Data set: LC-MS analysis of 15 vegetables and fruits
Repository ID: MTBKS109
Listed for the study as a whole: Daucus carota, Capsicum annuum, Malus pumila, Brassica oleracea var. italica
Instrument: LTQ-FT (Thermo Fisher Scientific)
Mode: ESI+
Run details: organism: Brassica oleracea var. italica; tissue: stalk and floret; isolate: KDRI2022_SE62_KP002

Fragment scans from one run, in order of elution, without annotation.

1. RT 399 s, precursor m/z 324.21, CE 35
strong (>30%): 268.12 269.23
weak (<5%): 213.16 307.11

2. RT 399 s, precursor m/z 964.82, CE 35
strong (>30%): 871.63 938.02
medium (5-30%): 780.62

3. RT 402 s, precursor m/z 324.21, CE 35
strong (>30%): 268.11
weak (<5%): 212.10

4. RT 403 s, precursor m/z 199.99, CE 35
strong (>30%): 158.80
medium (5-30%): 182.05
weak (<5%): 153.90 172.04

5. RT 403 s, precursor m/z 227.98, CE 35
strong (>30%): 186.84
medium (5-30%): 210.01
weak (<5%): 182.02 199.79 209.20

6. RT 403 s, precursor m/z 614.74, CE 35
strong (>30%): 249.95 284.83 355.41 441.86 585.32 614.46
medium (5-30%): 184.98 573.91

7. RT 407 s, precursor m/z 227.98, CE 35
strong (>30%): 186.85
medium (5-30%): 200.06 209.99
weak (<5%): 182.00 209.07

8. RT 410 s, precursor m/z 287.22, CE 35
strong (>30%): 174.70 199.15 224.92 245.76 269.00
medium (5-30%): 124.79 163.08 170.78 191.08 202.97 240.73 242.18 259.21 270.25

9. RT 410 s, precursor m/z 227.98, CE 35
strong (>30%): 186.81
medium (5-30%): 210.12
weak (<5%): 182.08 184.13 199.12 200.08 209.01 211.04

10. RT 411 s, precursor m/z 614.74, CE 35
strong (>30%): 358.24 372.97 434.65 484.80 553.30 614.51
medium (5-30%): 458.46 505.87 540.78 569.50 587.82

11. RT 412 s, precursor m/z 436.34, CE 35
strong (>30%): 390.95
weak (<5%): 260.34 391.68

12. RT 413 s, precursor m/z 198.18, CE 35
strong (>30%): 68.88 80.92 82.85 92.90 94.88 96.88 106.96 110.92 120.96 128.05 180.04
medium (5-30%): 99.87 114.01 125.03

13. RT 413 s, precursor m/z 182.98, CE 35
strong (>30%): 141.88
weak (<5%): 154.96 164.98

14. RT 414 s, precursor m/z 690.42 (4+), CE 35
strong (>30%): 627.08 648.18 649.58 671.68 679.88
medium (5-30%): 432.79 643.94 652.49 663.57 670.15 683.07

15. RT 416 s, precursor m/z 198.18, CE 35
strong (>30%): 68.85 80.86 82.89 92.95 94.87 96.95 100.00 106.96 110.86 113.99 121.01 127.95 179.99
medium (5-30%): 135.00

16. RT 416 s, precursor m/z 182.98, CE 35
strong (>30%): 141.81

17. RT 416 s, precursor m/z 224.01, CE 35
strong (>30%): 182.85 206.07 208.06
medium (5-30%): 177.88 188.19 196.02 200.82 207.09
weak (<5%): 125.88 164.03 167.88 175.60 181.15 205.38

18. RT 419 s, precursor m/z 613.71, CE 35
strong (>30%): 296.71 356.05 357.96 485.16 568.21 572.84 606.64
medium (5-30%): 202.77 281.14 595.11

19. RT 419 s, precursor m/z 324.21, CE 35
strong (>30%): 268.16 269.25
weak (<5%): 212.05 213.14 307.05

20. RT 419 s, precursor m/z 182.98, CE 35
strong (>30%): 141.81

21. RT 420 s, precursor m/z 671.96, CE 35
strong (>30%): 401.10 635.77 656.63 671.88

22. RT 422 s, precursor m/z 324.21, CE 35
strong (>30%): 268.13
weak (<5%): 211.96

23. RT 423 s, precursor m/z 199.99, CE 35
strong (>30%): 158.82
medium (5-30%): 182.03
weak (<5%): 153.97

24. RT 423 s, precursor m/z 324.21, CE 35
strong (>30%): 268.09 269.13
weak (<5%): 306.97

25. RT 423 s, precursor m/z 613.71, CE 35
strong (>30%): 572.80
medium (5-30%): 356.20 484.20 522.65

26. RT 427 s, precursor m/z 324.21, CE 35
strong (>30%): 268.13
weak (<5%): 212.01

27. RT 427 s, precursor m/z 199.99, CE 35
strong (>30%): 158.87
medium (5-30%): 181.94
weak (<5%): 83.89 121.64 154.04 172.01 176.71

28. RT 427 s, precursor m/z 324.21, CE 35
strong (>30%): 268.12 269.18
weak (<5%): 212.10 213.15 306.88

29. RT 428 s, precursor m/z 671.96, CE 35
strong (>30%): 626.03 634.43
medium (5-30%): 355.17 564.90 635.77 642.53 653.74 655.45 663.83

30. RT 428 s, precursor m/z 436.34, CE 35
strong (>30%): 392.03
medium (5-30%): 278.62 391.03 427.90
weak (<5%): 146.99 204.21 322.94 395.93 419.78 429.35

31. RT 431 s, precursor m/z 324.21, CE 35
strong (>30%): 268.12
weak (<5%): 212.02

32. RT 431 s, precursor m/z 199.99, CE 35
strong (>30%): 158.91
medium (5-30%): 182.04
weak (<5%): 154.13 171.95 176.74

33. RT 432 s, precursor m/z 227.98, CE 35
strong (>30%): 186.90
medium (5-30%): 210.03
weak (<5%): 181.94 200.20 209.14

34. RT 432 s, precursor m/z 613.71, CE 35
strong (>30%): 328.93 447.23 539.01 569.58 595.73
medium (5-30%): 299.30 356.06 357.17 358.03 527.02 566.86 574.97

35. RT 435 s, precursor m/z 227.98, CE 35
strong (>30%): 186.89
medium (5-30%): 210.07
weak (<5%): 182.04 200.12 209.09

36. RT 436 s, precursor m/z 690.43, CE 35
strong (>30%): 643.62 660.58 671.91
medium (5-30%): 644.81 667.41

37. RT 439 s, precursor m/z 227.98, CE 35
strong (>30%): 186.82
medium (5-30%): 200.00 210.01
weak (<5%): 164.13 182.06 192.12 204.73 209.03 211.04

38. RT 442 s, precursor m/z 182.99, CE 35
strong (>30%): 141.91
weak (<5%): 104.84 155.01 165.00

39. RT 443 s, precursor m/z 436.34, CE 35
strong (>30%): 391.23 392.05
medium (5-30%): 291.95 395.58 418.87
weak (<5%): 235.21 260.07 270.87 362.10 392.70 421.29 427.05

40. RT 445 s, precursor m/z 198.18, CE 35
strong (>30%): 68.86 80.95 82.86 92.89 94.96 96.93 100.00 106.95 110.86 113.87 120.96 127.97 179.94
medium (5-30%): 78.85

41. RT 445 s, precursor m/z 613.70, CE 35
strong (>30%): 298.05 355.08 370.25 456.84 461.93 572.29 572.96 585.53
medium (5-30%): 487.88 526.53

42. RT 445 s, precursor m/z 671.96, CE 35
strong (>30%): 187.36 270.00 631.85 633.64 651.00 663.15 672.30
medium (5-30%): 573.38 616.41 659.91

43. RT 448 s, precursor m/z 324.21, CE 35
strong (>30%): 268.20 269.14
weak (<5%): 283.79 307.01

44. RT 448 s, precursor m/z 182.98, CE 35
strong (>30%): 141.81
weak (<5%): 164.99

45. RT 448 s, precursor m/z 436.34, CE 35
strong (>30%): 392.07
medium (5-30%): 148.95 391.05 395.26 395.89
weak (<5%): 279.98 397.08 408.77 418.88 421.00

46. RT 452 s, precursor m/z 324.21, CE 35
strong (>30%): 268.13
weak (<5%): 212.04

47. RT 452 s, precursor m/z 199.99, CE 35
strong (>30%): 158.93
medium (5-30%): 181.94
weak (<5%): 154.02 172.11 176.54

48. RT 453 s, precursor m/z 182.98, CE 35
strong (>30%): 141.77
weak (<5%): 164.94

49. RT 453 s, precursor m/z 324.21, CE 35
strong (>30%): 268.10 269.21
weak (<5%): 213.08 283.96

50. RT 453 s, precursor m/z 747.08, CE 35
strong (>30%): 606.75 667.63 700.74 701.39 727.01 740.10 742.62 747.34

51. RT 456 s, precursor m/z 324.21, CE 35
strong (>30%): 268.17
weak (<5%): 212.02

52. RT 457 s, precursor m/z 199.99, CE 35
strong (>30%): 158.82
medium (5-30%): 182.02
weak (<5%): 83.82 153.90

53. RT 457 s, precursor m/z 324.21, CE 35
strong (>30%): 268.20 269.16
weak (<5%): 213.10 306.77

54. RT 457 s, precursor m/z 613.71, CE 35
strong (>30%): 282.03 354.99 484.07 543.34 567.66 594.77
medium (5-30%): 359.33 492.15 555.16 569.83 578.89 595.65

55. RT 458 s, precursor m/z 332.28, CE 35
strong (>30%): 313.81
medium (5-30%): 96.81 201.23 222.16 223.05 255.79 256.96 287.15 290.77 300.95 317.20 324.45
weak (<5%): 192.31 291.89

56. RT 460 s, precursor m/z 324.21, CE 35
strong (>30%): 268.12
weak (<5%): 212.03

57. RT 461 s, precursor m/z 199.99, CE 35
strong (>30%): 158.79
medium (5-30%): 181.89
weak (<5%): 153.97 171.99

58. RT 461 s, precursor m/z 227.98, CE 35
strong (>30%): 186.83
medium (5-30%): 210.04
weak (<5%): 182.03 192.21 199.99 209.13

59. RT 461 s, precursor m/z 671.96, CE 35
strong (>30%): 625.78 646.69 653.07 653.73
medium (5-30%): 616.63 671.80

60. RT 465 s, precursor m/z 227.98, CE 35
strong (>30%): 186.82
medium (5-30%): 181.71 200.02 209.97
weak (<5%): 209.14
